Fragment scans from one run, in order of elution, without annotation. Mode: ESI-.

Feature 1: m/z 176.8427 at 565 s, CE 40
strong (>30%): 118.9659 146.9608 176.8428
medium (5-30%): 147.9643

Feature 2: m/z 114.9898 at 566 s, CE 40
strong (>30%): 68.9955
medium (5-30%): 112.9857
weak (<5%): 84.9910

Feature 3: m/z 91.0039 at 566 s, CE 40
strong (>30%): 89.0246
medium (5-30%): 52.8606 60.9463 69.4083 79.3101 82.7795

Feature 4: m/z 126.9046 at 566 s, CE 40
strong (>30%): 126.9047
weak (<5%): 82.9897 83.0504 85.0045 97.0301

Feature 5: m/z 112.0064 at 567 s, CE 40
strong (>30%): 68.9955
weak (<5%): 84.9907

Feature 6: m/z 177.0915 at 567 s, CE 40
strong (>30%): 118.9660 146.9608 150.9536
medium (5-30%): 119.9691 122.9590 147.9646 177.0919
weak (<5%): 148.9664

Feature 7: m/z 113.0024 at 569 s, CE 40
strong (>30%): 68.9955
medium (5-30%): 84.9907

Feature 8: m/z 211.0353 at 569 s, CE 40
strong (>30%): 197.9913
medium (5-30%): 164.0346 211.0356

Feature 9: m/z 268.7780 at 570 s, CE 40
strong (>30%): 126.9047
medium (5-30%): 268.7781

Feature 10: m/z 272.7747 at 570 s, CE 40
strong (>30%): 126.9047
medium (5-30%): 270.7775 272.7747

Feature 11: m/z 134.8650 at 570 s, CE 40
strong (>30%): 92.0509 134.8650
medium (5-30%): 80.9652 105.9608 107.0367 132.8675
weak (<5%): 79.9580 92.0257 93.0349

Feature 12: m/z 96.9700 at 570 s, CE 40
strong (>30%): 78.9590
medium (5-30%): 96.9700

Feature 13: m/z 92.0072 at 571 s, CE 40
strong (>30%): 59.1022 84.3810 90.0716

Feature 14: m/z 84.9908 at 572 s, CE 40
strong (>30%): 55.3993 55.4553 56.5280 76.5088 82.9540 83.0253 84.9910

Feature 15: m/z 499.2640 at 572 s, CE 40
strong (>30%): 297.3013 298.3048 299.3080
medium (5-30%): 59.0137 78.9590 295.2934 296.2981

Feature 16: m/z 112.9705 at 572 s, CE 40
strong (>30%): 68.9955

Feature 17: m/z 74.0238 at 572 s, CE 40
strong (>30%): 74.0238
medium (5-30%): 56.0130 72.0171
weak (<5%): 55.0097 72.0081

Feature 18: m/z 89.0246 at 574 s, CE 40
strong (>30%): 89.0246
weak (<5%): 61.8578 87.0088

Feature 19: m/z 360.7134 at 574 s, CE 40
strong (>30%): 126.9047
medium (5-30%): 360.7135

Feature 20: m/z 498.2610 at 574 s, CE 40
strong (>30%): 296.2981 297.3011 298.3048 299.3079
medium (5-30%): 59.0137 78.9590 140.0114 142.0181 218.0611 295.2947

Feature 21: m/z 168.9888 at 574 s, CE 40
strong (>30%): 63.0437 68.9954 69.0340 76.9576 78.9590 97.0665 100.9616 102.9565 116.1164 125.0617 125.0966 127.0761 153.0064

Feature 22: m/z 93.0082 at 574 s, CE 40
strong (>30%): 64.9885 65.0143 82.9566 93.0098

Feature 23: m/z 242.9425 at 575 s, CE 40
strong (>30%): 146.9608
medium (5-30%): 118.9659 174.9556

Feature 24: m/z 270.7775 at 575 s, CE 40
strong (>30%): 126.9047 270.7772
medium (5-30%): 268.7780

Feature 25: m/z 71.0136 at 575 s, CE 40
strong (>30%): 71.0137
weak (<5%): 53.0028 54.0062 68.9950 68.9986

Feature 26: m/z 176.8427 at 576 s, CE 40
strong (>30%): 118.9659 146.9608 176.8428

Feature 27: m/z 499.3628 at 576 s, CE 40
strong (>30%): 296.2980 297.3012 298.3046 299.3080
medium (5-30%): 59.0137 78.9589 142.0180
weak (<5%): 295.2943

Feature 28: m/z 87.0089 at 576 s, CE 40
strong (>30%): 87.0091
medium (5-30%): 51.2944 51.3523 52.6893 62.6085 63.4124

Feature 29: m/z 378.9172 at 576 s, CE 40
strong (>30%): 78.9591 146.9607 174.9555
medium (5-30%): 112.9857
weak (<5%): 61.9882

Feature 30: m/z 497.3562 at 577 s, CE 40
strong (>30%): 295.2942 296.2975 297.3012 298.3044
medium (5-30%): 78.9590 142.0183 294.2896 299.3080

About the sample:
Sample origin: Caenorhabditis elegans
Preparation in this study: Pooled samples resuspended in 120 uL water; HSS T3 UPLC, water/acetonitrile with 0.1% formic acid gradient; Q Exactive Orbitrap, positive and negative, 70-1000 m/z, data-dependent MS/MS.
Sample: fraction: 4.5-5 min; treatment: heat shock; method: negative mode; fractionation: fraction 4.5-5 min
Data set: Heatshock response of C. elegans using IROA (II)
Accession: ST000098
